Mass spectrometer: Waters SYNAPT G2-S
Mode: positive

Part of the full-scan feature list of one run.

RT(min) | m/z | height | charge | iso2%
3.49 | 980.263 | 9.5e3 | 1 | -
3.49 | 150.026 | 2.0e3 | - | -
3.49 | 570.589 | 1.5e3 | - | -
3.49 | 985.262 | 1.3e3 | - | -
3.49 | 100.956 | 1.1e3 | - | -
3.49 | 164.041 | 9.5e2 | - | -
3.49 | 640.580 | 5.6e2 | - | -
3.49 | 131.014 | 5.3e2 | - | -
3.49 | 415.167 | 4.9e2 | - | -
3.49 | 601.510 | 4.6e2 | - | -
3.52 | 1021.359 | 8.5e2 | - | -
3.52 | 301.280 | 6.2e2 | - | -
3.52 | 165.037 | 5.5e2 | - | -
3.52 | 669.612 | 5.1e2 | - | -
3.55 | 255.216 | 9.6e2 | - | -
3.55 | 360.215 | 8.4e2 | - | -
3.55 | 280.115 | 8.2e2 | - | -
3.55 | 340.154 | 4.9e2 | - | -
3.55 | 380.169 | 4.7e2 | - | -
3.55 | 488.200 | 4.7e2 | - | -
3.55 | 494.558 | 4.6e2 | - | -
3.59 | 484.301 | 5.0e2 | - | -
3.59 | 314.137 | 4.7e2 | - | -
3.63 | 1030.336 | 6.8e2 | - | -
3.63 | 696.637 | 6.1e2 | - | -
3.66 | 1054.280 | 6.8e3 | - | -
3.66 | 398.230 | 7.2e2 | - | -
3.66 | 820.721 | 5.8e2 | - | -
3.66 | 515.227 | 5.7e2 | - | -
3.66 | 295.126 | 5.1e2 | - | -
3.70 | 495.432 | 8.6e2 | - | -
3.70 | 290.102 | 5.9e2 | - | -
3.70 | 386.193 | 4.8e2 | - | -
3.73 | 1055.281 | 7.4e3 | 1 | 60
3.73 | 522.589 | 2.2e3 | 1 | -
3.73 | 167.035 | 1.1e3 | - | -
3.73 | 698.583 | 8.1e2 | - | -
3.73 | 575.494 | 6.5e2 | - | -
3.73 | 294.169 | 5.8e2 | - | -
3.73 | 202.178 | 5.7e2 | - | -
